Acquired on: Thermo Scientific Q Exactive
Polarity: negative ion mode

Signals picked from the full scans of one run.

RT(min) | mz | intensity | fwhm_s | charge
10.02 | 350.110 | 2.0e5 | 8 | -
10.02 | 224.024 | 1.6e6 | 6 | 1
10.02 | 273.098 | 1.2e6 | 6 | 1
10.02 | 152.986 | 1.1e6 | 6 | -
10.02 | 157.051 | 9.9e5 | 12 | -
10.02 | 217.035 | 8.7e5 | 8 | 1
10.02 | 362.103 | 7.8e5 | 6 | 1
10.02 | 320.056 | 4.0e5 | 8 | -
10.02 | 125.900 | 3.0e5 | 8 | -
10.02 | 100.986 | 2.8e5 | 17 | -
10.03 | 228.088 | 4.7e5 | 6 | 1
10.03 | 233.067 | 2.7e5 | 16 | -
10.03 | 178.072 | 4.1e5 | 9 | -
10.04 | 102.056 | 2.2e5 | 20 | -
10.05 | 72.993 | 3.7e5 | 28 | -
10.06 | 115.077 | 9.6e5 | 55 | -
10.06 | 152.048 | 2.3e5 | 10 | -
10.06 | 147.021 | 2.2e5 | 2 | -
10.06 | 297.146 | 5.6e5 | 8 | -
10.06 | 205.072 | 4.9e5 | 12 | 1
10.09 | 140.035 | 1.9e6 | 7 | 1
10.09 | 184.025 | 1.7e6 | 7 | 1
10.09 | 220.029 | 3.4e5 | 7 | -
10.09 | 360.087 | 2.8e5 | 6 | 1
10.10 | 96.046 | 1.5e6 | 7 | 1
10.12 | 113.061 | 5.2e5 | 9 | 1
10.12 | 148.024 | 2.8e5 | 8 | -
10.14 | 348.087 | 2.0e6 | 13 | 1
10.14 | 187.061 | 9.9e5 | 21 | 1
10.14 | 117.010 | 3.4e5 | 2 | -
10.14 | 229.992 | 2.7e5 | 8 | -
10.14 | 175.025 | 2.5e5 | 20 | -
10.15 | 207.051 | 3.4e5 | 6 | -
10.16 | 117.010 | 4.7e5 | 6 | -
10.16 | 180.146 | 4.2e5 | 4 | -
10.16 | 116.113 | 2.3e5 | 2 | -
10.16 | 301.130 | 3.0e5 | 25 | 1
10.16 | 74.025 | 2.1e5 | 6 | -
10.17 | 262.070 | 1.4e6 | 20 | -
10.17 | 175.061 | 1.0e6 | 23 | -
10.17 | 129.056 | 8.6e5 | 98 | -
10.17 | 253.087 | 8.2e5 | 8 | 1
10.17 | 202.049 | 6.3e5 | 26 | -
10.17 | 383.123 | 2.8e5 | 17 | -
10.19 | 336.061 | 2.2e5 | 8 | -
10.19 | 276.055 | 2.3e5 | 16 | -
10.20 | 124.051 | 4.6e5 | 3 | -
10.21 | 163.040 | 4.9e5 | 17 | -
10.21 | 181.064 | 2.2e5 | 17 | -
10.21 | 125.900 | 3.0e5 | 5 | -
10.22 | 327.064 | 5.0e5 | 7 | -
10.22 | 290.088 | 2.2e5 | 7 | -
10.22 | 271.004 | 1.1e6 | 6 | -
10.23 | 249.022 | 7.6e5 | 5 | -
10.23 | 79.957 | 4.6e5 | 6 | -
10.23 | 117.056 | 2.3e5 | 139 | -
10.23 | 125.007 | 3.7e5 | 6 | -
10.24 | 116.031 | 6.0e5 | 2 | -
10.24 | 206.010 | 4.8e5 | 7 | 1
10.24 | 181.966 | 3.2e5 | 9 | -
10.24 | 119.050 | 3.2e5 | 14 | -
10.24 | 182.071 | 2.9e5 | 16 | -
10.24 | 93.035 | 2.5e5 | 23 | -
10.25 | 130.136 | 2.4e5 | 7 | -
10.26 | 208.985 | 1.6e6 | 9 | 1
10.27 | 123.962 | 4.1e5 | 1 | -
10.27 | 116.111 | 6.9e5 | 1 | -
10.27 | 125.900 | 3.5e5 | 4 | -
10.28 | 180.145 | 5.6e5 | 3 | -
10.28 | 302.045 | 2.8e5 | 16 | -
10.29 | 179.038 | 7.7e5 | 23 | -
10.29 | 179.990 | 5.1e5 | 2 | -
10.29 | 117.010 | 3.2e5 | 3 | -
10.29 | 130.040 | 2.5e5 | 9 | -
10.29 | 235.954 | 2.1e5 | 37 | -
10.30 | 180.143 | 4.9e5 | 5 | -
10.31 | 114.936 | 2.9e5 | 29 | -
10.32 | 106.041 | 7.6e5 | 1 | -
10.32 | 83.025 | 3.7e5 | 22 | -
10.32 | 116.032 | 8.8e5 | 3 | -
10.34 | 238.025 | 2.8e5 | 24 | -
10.35 | 119.017 | 1.1e6 | 27 | -
10.35 | 179.038 | 7.2e5 | 1 | -
10.35 | 265.044 | 2.4e5 | 22 | -
10.35 | 390.134 | 2.1e5 | 27 | 1
10.35 | 71.014 | 4.4e5 | 20 | -
10.36 | 87.045 | 6.2e5 | 21 | -
10.36 | 116.111 | 8.0e5 | 3 | -
10.37 | 118.014 | 9.9e5 | 9 | -
10.37 | 76.970 | 2.4e5 | 66 | -
10.38 | 246.047 | 5.0e5 | 9 | 1
10.38 | 116.031 | 1.3e6 | 4 | -
10.40 | 116.112 | 1.0e6 | 3 | -
10.41 | 259.130 | 4.2e5 | 25 | 1
10.42 | 357.109 | 5.5e5 | 15 | -
10.42 | 85.029 | 3.7e5 | 35 | -
10.43 | 116.111 | 1.6e6 | 10 | -
10.43 | 129.019 | 5.3e5 | 23 | -
10.43 | 106.041 | 5.0e5 | 2 | -
10.44 | 116.025 | 4.2e5 | 3 | 1
10.44 | 173.045 | 1.9e6 | 11 | 1
10.46 | 119.017 | 1.0e6 | 2 | -
10.46 | 126.905 | 5.7e5 | 26 | -
10.48 | 116.032 | 1.5e6 | 3 | 1
10.48 | 179.038 | 8.1e5 | 9 | -
10.48 | 125.900 | 3.7e5 | 13 | -
10.50 | 114.936 | 2.7e5 | 2 | -
10.51 | 119.017 | 1.1e6 | 3 | -
10.51 | 125.900 | 3.5e5 | 4 | -
10.52 | 116.119 | 5.0e5 | 4 | -
10.53 | 116.032 | 1.8e6 | 4 | 1
10.53 | 116.024 | 5.6e5 | 5 | -
10.53 | 114.936 | 2.5e5 | 2 | -
10.53 | 290.088 | 2.1e5 | 10 | -
10.54 | 99.045 | 1.0e6 | 12 | -
10.54 | 101.024 | 6.3e5 | 42 | -
10.54 | 181.009 | 4.0e5 | 28 | -
10.54 | 101.061 | 7.6e5 | 76 | 1
10.55 | 126.905 | 6.0e5 | 6 | -
10.55 | 116.113 | 4.5e5 | 2 | -
10.55 | 115.005 | 3.0e5 | 10 | -
10.56 | 119.017 | 1.1e6 | 4 | -
10.57 | 116.025 | 6.2e5 | 4 | -
10.57 | 118.076 | 6.0e5 | 27 | -
10.57 | 98.967 | 4.6e5 | 105 | -
10.57 | 106.041 | 8.3e5 | 1 | -
10.57 | 179.038 | 8.2e5 | 5 | -
10.59 | 212.060 | 3.9e5 | 25 | -
10.59 | 95.980 | 2.5e5 | 56 | -
10.59 | 198.075 | 1.6e6 | 27 | 1
10.59 | 189.040 | 5.8e5 | 10 | -
10.59 | 172.958 | 2.6e5 | 40 | -
10.60 | 125.900 | 4.0e5 | 4 | -
10.61 | 114.937 | 2.7e5 | 5 | -
10.61 | 179.038 | 8.1e5 | 9 | -
10.61 | 111.009 | 5.3e5 | 9 | 1
10.62 | 156.064 | 5.2e5 | 23 | 1
10.62 | 119.017 | 1.1e6 | 9 | -
10.62 | 106.041 | 5.6e5 | 1 | -
10.62 | 87.009 | 5.4e5 | 9 | -
10.63 | 129.056 | 6.3e5 | 2 | 1
10.65 | 117.069 | 5.4e5 | 26 | -
10.65 | 200.054 | 2.3e5 | 18 | -
10.65 | 292.034 | 2.2e5 | 27 | -
10.65 | 125.900 | 4.3e5 | 8 | -
10.65 | 119.947 | 2.7e5 | 33 | -
10.66 | 116.032 | 1.9e6 | 9 | 1
10.66 | 116.119 | 5.8e5 | 4 | -
10.66 | 87.045 | 5.7e5 | 4 | -
10.66 | 376.066 | 2.1e5 | 12 | -
10.67 | 114.937 | 3.0e5 | 2 | -
10.67 | 87.009 | 5.0e5 | 5 | -
10.68 | 86.000 | 1.1e6 | 141 | -
10.69 | 126.905 | 6.3e5 | 17 | -
10.69 | 129.056 | 6.3e5 | 42 | -
10.70 | 116.023 | 4.3e5 | 4 | -
10.70 | 114.936 | 2.8e5 | 4 | -
10.73 | 201.077 | 3.9e5 | 10 | 1
10.74 | 116.032 | 1.5e6 | 6 | -
10.75 | 119.017 | 9.8e5 | 2 | -
10.76 | 136.052 | 2.8e5 | 4 | -
10.77 | 116.112 | 1.5e6 | 5 | 1
10.77 | 116.120 | 5.4e5 | 11 | -
10.78 | 116.033 | 1.2e6 | 5 | -
10.78 | 113.025 | 3.0e5 | 16 | -
10.79 | 116.023 | 3.4e5 | 3 | -
10.79 | 116.111 | 9.1e5 | 3 | -
10.81 | 87.045 | 1.2e6 | 13 | 1
10.81 | 116.120 | 3.4e5 | 5 | -
10.82 | 125.900 | 3.9e5 | 10 | -
10.83 | 184.996 | 2.3e5 | 4 | -
10.83 | 252.074 | 3.3e5 | 7 | 1
10.84 | 273.053 | 3.1e5 | 8 | -
10.84 | 116.112 | 9.6e5 | 3 | 1
10.84 | 116.030 | 5.1e5 | 2 | -
10.85 | 121.031 | 6.8e5 | 120 | -
10.85 | 116.031 | 9.3e5 | 2 | -
10.85 | 179.038 | 7.8e5 | 8 | -
10.85 | 185.155 | 2.9e5 | 2 | -
10.86 | 173.009 | 8.6e5 | 10 | 1
10.86 | 437.154 | 3.0e5 | 7 | -
10.86 | 117.038 | 2.1e5 | 2 | -
10.87 | 202.072 | 3.8e5 | 8 | -
10.88 | 115.077 | 6.0e5 | 5 | -
10.88 | 117.038 | 2.6e5 | 1 | -
10.88 | 302.155 | 1.5e6 | 29 | -
10.90 | 106.041 | 3.5e5 | 2 | -
10.91 | 115.040 | 1.1e6 | 112 | -
10.91 | 119.017 | 8.8e5 | 10 | 1
10.91 | 87.045 | 5.9e5 | 9 | -
10.92 | 126.905 | 5.8e5 | 3 | -
10.92 | 116.023 | 2.2e5 | 2 | -
10.93 | 253.086 | 2.5e5 | 10 | -
10.94 | 179.038 | 7.3e5 | 6 | -
10.94 | 90.019 | 6.7e5 | 8 | -
10.94 | 115.077 | 5.9e5 | 2 | -
10.94 | 189.077 | 3.0e5 | 11 | -
10.94 | 175.047 | 2.4e5 | 11 | -
10.94 | 116.119 | 2.3e5 | 8 | -
10.95 | 126.905 | 4.7e5 | 4 | -
